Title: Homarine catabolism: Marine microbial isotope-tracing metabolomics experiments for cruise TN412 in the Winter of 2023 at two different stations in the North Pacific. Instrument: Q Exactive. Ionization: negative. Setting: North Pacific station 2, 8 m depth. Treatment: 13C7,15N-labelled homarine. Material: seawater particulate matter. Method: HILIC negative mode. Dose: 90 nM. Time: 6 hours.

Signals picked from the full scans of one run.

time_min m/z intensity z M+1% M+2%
10.34 268.801 8.3e4 - - -
10.34 266.804 5.2e4 - - -
10.34 107.037 4.9e4 - - -
10.36 258.921 5.9e4 - - -
10.36 232.924 5.8e4 - - -
10.39 80.024 8.7e4 - - -
10.39 146.054 5.3e4 - - -
10.39 110.024 4.7e4 - - -
10.39 195.044 4.2e4 - - -
10.41 93.008 2.9e5 - - -
10.41 143.035 5.8e4 - - -
10.41 213.089 5.2e4 - - -
10.41 154.880 5.0e4 - - -
10.41 211.073 4.6e4 - - -
10.42 110.925 4.6e5 - - -
10.42 186.882 4.5e4 - - -
10.44 96.921 3.0e5 - - -
10.44 105.018 4.3e4 - - -
10.45 172.028 9.5e4 - - -
10.45 164.046 7.3e4 - - -
10.45 143.045 5.7e4 - - -
10.45 94.040 5.4e4 - - -
10.47 133.886 2.6e5 - - -
10.47 197.807 1.6e5 - - -
10.47 195.810 1.1e5 - - -
10.47 162.838 1.1e5 - - -
10.47 107.037 7.0e4 - - -
10.47 117.019 6.4e4 - - -
10.47 186.043 6.3e4 - - -
10.47 141.001 4.9e4 - - -
10.47 188.879 4.8e4 - - -
10.48 151.050 4.9e4 - - -
10.51 92.959 2.6e5 - - -
10.53 96.921 3.2e5 - - -
10.53 61.001 1.6e5 - - -
10.53 168.916 5.5e4 - - -
10.53 136.880 5.3e4 - - -
10.53 269.115 4.9e4 - - -
10.59 134.894 2.1e5 - - -
10.59 214.081 6.8e4 - - -
10.62 196.064 8.0e4 - - -
10.62 119.035 5.2e4 - - -
10.65 105.045 3.3e5 - - -
10.65 202.073 1.3e5 - - -
10.65 115.029 8.4e4 - - -
10.65 213.089 6.6e4 - - -
10.65 169.051 6.3e4 - - -
10.65 179.057 5.7e4 - - -
10.65 204.088 4.9e4 - - -
10.65 182.047 4.1e4 - - -
10.67 134.864 4.3e4 - - -
10.67 108.901 4.1e4 - - -
10.68 108.936 9.8e4 - - -
10.68 96.959 4.6e4 - - -
10.71 246.057 2.6e5 1 12 48
10.73 253.093 1.7e5 - - -
10.73 290.073 1.3e5 1 21 -
10.73 61.998 4.8e4 - - -
10.74 291.067 4.0e5 - - -
10.78 136.051 3.4e5 - - -
10.78 96.921 2.4e5 - - -
10.78 213.089 6.5e4 - - -
10.78 132.039 4.6e4 - - -
10.78 176.057 4.2e4 - - -
10.79 237.089 4.2e4 - - -
10.81 61.001 1.4e5 - - -
10.81 292.070 6.2e4 - - -
10.82 327.120 1.1e5 - - -
10.84 117.020 4.8e4 - - -
10.86 181.071 4.2e4 - - -
10.87 167.012 5.3e4 - - -
10.89 217.048 1.8e5 - - -
10.90 219.045 6.0e4 - - -
10.92 156.041 4.9e4 - - -
10.93 167.020 5.3e4 - - -
10.95 118.040 2.6e5 - - -
10.95 116.024 1.9e5 - - -
10.95 61.001 9.0e4 - - -
10.95 165.040 8.0e4 - - -
10.95 338.966 6.6e4 - - -
10.96 112.998 1.1e5 - - -
10.96 340.963 5.2e4 - - -
10.98 76.987 9.5e4 - - -
10.98 302.989 4.8e4 - - -
11.01 167.078 1.1e5 - - -
11.03 96.921 2.3e5 - - -
11.06 203.056 6.2e4 - - -
11.06 130.956 4.1e4 - - -
11.10 328.484 5.4e4 - - -
11.10 330.482 4.7e4 - - -
11.12 184.007 1.5e5 - - -
11.14 112.984 9.8e4 - - -
11.14 329.483 6.1e4 - - -
11.14 250.976 5.3e4 - - -
11.14 355.985 4.5e4 - - -
11.14 131.001 4.1e4 - - -
11.15 197.973 1.6e5 - - -
11.15 301.983 7.7e4 - - -
11.15 125.945 7.7e4 - - -
11.15 108.919 6.6e4 - - -
11.15 246.982 5.6e4 - - -
11.15 462.990 5.1e4 - - -
11.15 199.970 4.5e4 - - -
11.15 464.987 4.3e4 - - -
11.17 142.972 4.2e5 - - -
11.17 140.975 4.0e5 - - -
11.17 87.971 3.4e5 - - -
11.17 195.976 3.2e5 - - -
11.17 193.978 2.4e5 - - -
11.17 89.968 2.4e5 - - -
11.17 144.969 1.4e5 - - -
11.17 303.980 7.0e4 - - -
11.17 91.966 6.1e4 - - -
11.17 106.922 6.0e4 - - -
11.17 345.130 5.5e4 - - -
11.17 356.983 5.4e4 - - -
11.17 838.006 4.4e4 - - -
11.17 354.986 4.4e4 - - -
11.18 74.939 2.8e5 - - -
11.18 123.948 8.4e4 - - -
11.18 63.991 4.2e4 - - -
11.21 111.019 9.4e4 - - -
11.21 179.093 6.7e4 - - -
11.23 144.869 4.3e5 - - -
11.23 96.921 2.2e5 - - -
11.23 114.919 1.9e5 - - -
11.23 128.899 1.3e5 - - -
11.23 118.050 8.0e4 - - -
11.24 146.866 4.2e5 - - -
11.24 286.106 2.1e5 - - -
11.24 148.863 1.5e5 - - -
11.24 236.114 1.5e5 - - -
11.26 126.903 2.3e5 - - -
11.26 117.018 9.3e4 - - -
11.26 288.104 6.8e4 - - -
11.27 92.959 4.2e5 1 14 42
11.27 208.934 1.2e5 - - -
11.27 108.936 1.0e5 - - -
11.27 186.882 1.0e5 - - -
11.27 206.845 9.2e4 - - -
11.27 110.933 6.0e4 - - -
11.27 152.883 5.5e4 - - -
11.27 214.859 5.5e4 - - -
11.27 210.931 5.1e4 - - -
11.29 159.905 1.8e5 - - -
11.29 188.879 1.2e5 - - -
11.29 74.961 9.9e4 - - -
11.29 168.916 9.7e4 - - -
11.29 170.913 8.6e4 - - -
11.29 215.033 5.9e4 - - -
11.29 132.867 5.8e4 - - -
11.29 76.958 4.3e4 - - -
11.30 134.894 4.1e5 - - -
11.30 76.969 2.5e5 - - -
11.30 61.002 1.9e5 - - -
11.30 136.891 1.4e5 - - -
11.30 162.838 8.7e4 - - -
11.30 160.841 7.0e4 - - -
11.30 119.946 6.9e4 - - -
11.30 312.130 6.2e4 - - -
11.30 152.947 5.2e4 - - -
11.30 138.019 4.4e4 - - -
11.30 169.833 4.4e4 - - -
11.32 170.832 3.8e5 - - -
11.32 61.017 3.6e5 - - -
11.32 168.835 2.3e5 - - -
11.32 172.829 2.0e5 - - -
11.32 150.950 8.8e4 - - -
11.32 174.828 8.5e4 - - -
11.32 197.807 7.8e4 - - -
11.32 195.811 5.4e4 - - -
11.34 88.003 1.0e5 - - -
11.34 198.924 5.4e4 - - -
11.34 190.942 4.2e4 - - -
11.35 84.008 8.5e4 - - -
11.35 230.105 4.6e4 - - -
11.37 76.987 1.8e5 - - -
11.37 108.056 9.8e4 - - -
11.37 100.003 5.1e4 - - -
11.37 112.039 4.3e4 - - -
11.38 80.964 4.3e5 - - -
11.38 61.017 3.7e5 - - -
11.38 116.034 7.9e4 - - -
11.38 211.912 4.4e4 - - -
11.40 122.966 5.8e4 - - -
11.40 191.975 5.0e4 - - -
11.43 85.028 1.8e5 - - -
11.43 87.008 1.0e5 - - -
11.43 116.006 4.6e4 - - -
11.44 115.039 1.1e5 - - -
11.44 211.082 5.0e4 - - -
11.46 213.074 1.5e5 - - -
11.48 243.099 1.4e5 - - -
11.48 257.939 4.4e4 - - -
11.48 101.034 4.2e4 - - -
11.52 125.003 5.7e4 - - -
11.52 205.073 5.3e4 - - -
11.52 108.044 5.1e4 - - -
11.52 172.070 4.1e4 - - -
11.54 79.956 1.0e5 - - -
11.55 130.027 5.2e4 - - -
11.55 142.962 4.2e4 - - -
11.57 117.019 5.8e4 - - -
11.59 88.039 2.3e5 - - -
11.59 61.027 6.9e4 - - -
11.59 158.035 5.0e4 - - -
11.59 237.089 4.3e4 - - -
11.60 132.983 3.8e5 - - -
11.60 61.998 1.1e5 - - -
11.60 242.080 5.8e4 - - -
11.62 171.006 4.4e5 - - -
11.62 101.023 8.0e4 - - -
11.63 318.096 2.8e5 - - -
11.63 134.981 1.3e5 - - -
11.63 197.022 1.1e5 - - -
11.63 78.958 5.7e4 - - -
11.63 321.049 5.5e4 - - -
11.65 256.095 9.8e4 - - -
11.65 249.970 7.0e4 - - -
11.65 256.946 5.5e4 - - -
11.65 129.055 5.2e4 - - -
11.65 149.054 4.9e4 - - -
11.65 151.050 4.9e4 - - -
11.66 173.957 1.8e5 - - -
11.66 116.006 5.7e4 - - -
11.66 84.044 5.4e4 - - -
11.66 215.032 4.7e4 - - -
11.68 166.054 3.7e5 - - -
11.68 210.931 2.1e5 - - -
11.68 235.953 4.8e4 - - -
11.68 129.030 4.1e4 - - -
11.69 96.976 4.1e5 - - -
11.69 194.905 1.3e5 - - -
11.69 96.984 1.1e5 - - -
11.69 77.968 9.9e4 - - -
11.69 201.089 4.9e4 - - -
11.71 232.924 1.6e5 - - -
11.71 174.954 1.3e5 - - -
11.71 286.912 1.3e5 - - -
11.71 78.966 1.0e5 - - -
11.71 155.946 7.7e4 - - -
11.71 288.909 7.4e4 - - -
11.71 61.005 6.5e4 - - -
11.71 150.937 5.5e4 - - -
11.71 136.957 5.2e4 - - -
11.71 209.934 5.1e4 - - -
11.71 178.036 4.9e4 - - -
11.73 71.013 3.5e5 - - -
11.73 134.960 2.7e5 - - -
11.73 107.024 2.6e5 - - -
11.73 149.046 1.9e5 - - -
11.73 94.040 6.0e4 - - -
11.73 93.045 4.5e4 - - -
11.73 169.097 4.2e4 - - -
11.74 94.003 7.5e4 - - -
11.74 170.996 5.8e4 - - -
11.74 154.061 5.7e4 - - -
11.74 162.030 4.5e4 - - -
11.76 95.975 1.5e5 - - -
11.77 237.124 7.0e4 - - -
11.77 61.027 6.7e4 - - -
11.77 152.970 6.4e4 - - -
11.77 199.062 5.3e4 - - -
11.83 122.035 4.7e5 - - -
11.83 145.061 2.6e5 - - -
11.83 117.020 9.4e4 - - -
11.83 137.046 8.7e4 - - -
11.83 107.037 8.3e4 - - -
11.83 147.030 6.2e4 - - -
11.83 148.062 6.0e4 - - -
11.83 177.041 5.6e4 - - -
11.83 164.065 5.6e4 - - -
11.83 147.055 5.4e4 - - -
11.83 100.003 4.9e4 - - -
11.83 155.045 4.6e4 - - -
11.83 115.050 4.3e4 - - -
11.85 211.037 2.0e5 - - -
11.85 276.102 1.2e5 - - -
11.85 280.104 9.3e4 - - -
11.85 289.042 8.0e4 - - -
11.85 289.054 7.8e4 - - -
11.85 195.051 7.5e4 - - -
11.85 132.039 4.1e4 - - -
11.86 165.041 4.1e4 - - -
11.88 61.004 4.5e4 - - -
11.88 283.637 4.3e4 - - -
11.89 141.965 4.1e4 - - -
11.91 331.115 1.7e5 1 21 -
11.91 192.972 5.2e4 - - -
11.91 174.974 4.6e4 - - -
11.91 134.894 4.1e4 - - -
11.94 140.965 2.9e5 - - -
11.94 117.019 6.8e4 - - -
11.94 199.062 5.9e4 - - -
11.94 119.035 4.5e4 - - -
11.95 76.987 2.0e5 - - -
11.95 131.045 1.0e5 - - -
11.95 199.073 4.6e4 - - -
11.97 61.001 3.0e5 - - -
11.97 61.017 2.0e5 - - -
11.97 213.089 6.9e4 - - -
11.97 287.125 5.8e4 - - -
11.99 121.028 2.4e5 - - -
11.99 211.912 6.2e4 - - -
12.00 117.020 7.9e4 - - -
12.02 61.027 8.3e4 - - -
12.03 172.976 1.4e5 - - -
12.03 246.930 7.0e4 - - -
12.03 242.105 4.7e4 - - -
12.05 169.097 4.4e4 - - -
12.06 214.081 1.3e5 - - -
12.06 238.949 9.6e4 - - -
12.06 124.059 4.4e4 - - -
12.08 141.965 4.5e4 - - -
12.09 80.011 8.6e4 - - -
12.11 166.022 1.0e5 - - -
12.11 61.027 6.2e4 - - -
12.12 213.089 7.7e4 - - -
12.12 124.014 4.6e4 - - -
12.14 122.035 4.4e5 - - -
12.14 190.974 9.7e4 - - -
12.14 283.264 8.4e4 - - -
12.14 93.028 5.2e4 - - -
12.14 280.906 4.5e4 - - -
12.14 119.048 4.5e4 - - -
12.19 180.957 1.4e5 - - -
12.20 341.109 1.0e5 - - -
12.20 173.977 4.4e4 - - -
12.22 214.081 1.3e5 - - -
12.22 88.039 4.1e4 - - -
12.23 144.019 4.2e4 - - -
12.25 100.984 2.0e5 - - -
12.25 346.056 1.1e5 - - -
12.25 242.105 5.4e4 - - -
12.25 61.037 4.8e4 - - -
12.26 198.956 7.7e4 - - -
12.26 256.947 5.0e4 - - -
12.26 197.083 4.1e4 - - -
12.28 61.002 1.8e5 - - -
12.29 162.030 6.4e4 - - -
12.29 201.089 4.9e4 - - -
12.29 141.030 4.6e4 - - -
12.29 129.055 4.3e4 - - -
12.31 104.034 9.7e4 - - -
12.31 123.030 4.5e4 - - -
12.31 211.912 4.3e4 - - -
12.31 142.962 4.2e4 - - -
12.32 214.933 4.5e4 - - -
12.34 156.942 1.2e5 - - -
12.36 61.027 6.0e4 - - -
12.36 255.100 5.3e4 - - -
12.36 215.094 4.9e4 - - -
12.36 162.959 4.5e4 - - -
12.36 217.084 4.4e4 - - -
12.37 74.024 3.1e5 - - -
12.37 135.944 1.2e5 - - -
12.39 214.048 1.8e5 - - -
12.39 146.054 7.4e4 - - -
12.39 97.003 5.7e4 - - -
12.40 158.054 5.8e4 - - -
12.46 167.057 5.4e4 - - -
12.46 115.050 5.0e4 - - -
12.46 188.082 4.4e4 - - -
12.51 173.083 2.3e5 - - -
12.51 117.020 1.5e5 - - -
12.51 193.073 1.3e5 - - -
12.51 228.089 1.3e5 - - -
12.51 185.046 8.5e4 - - -
12.51 100.003 8.1e4 - - -
12.51 119.043 6.6e4 - - -
12.51 103.029 6.6e4 - - -
12.51 182.047 6.5e4 - - -
12.51 241.084 6.0e4 - - -
12.51 85.003 5.9e4 - - -
12.51 122.054 5.8e4 - - -
12.51 141.066 5.6e4 - - -
12.51 112.051 5.3e4 - - -
12.51 215.068 5.2e4 - - -
12.51 131.060 5.0e4 - - -
12.51 168.077 5.0e4 - - -
12.51 240.089 4.8e4 - - -
12.51 197.083 4.2e4 - - -
12.53 99.019 2.5e5 - - -
12.53 104.024 1.5e5 - - -
12.53 113.035 1.1e5 - - -
12.53 61.036 9.7e4 - - -
12.53 61.027 7.8e4 - - -
12.53 129.030 6.6e4 - - -
12.53 207.088 5.6e4 - - -
12.53 165.041 5.4e4 - - -
12.53 100.998 5.0e4 - - -
12.53 168.041 4.6e4 - - -
12.53 135.038 4.3e4 - - -
12.53 160.070 4.2e4 - - -
12.54 111.019 1.9e5 - - -
12.54 76.003 1.6e5 - - -
12.54 211.073 8.4e4 - - -
12.54 176.057 8.3e4 - - -
12.54 149.054 7.6e4 - - -
12.54 96.044 6.7e4 - - -
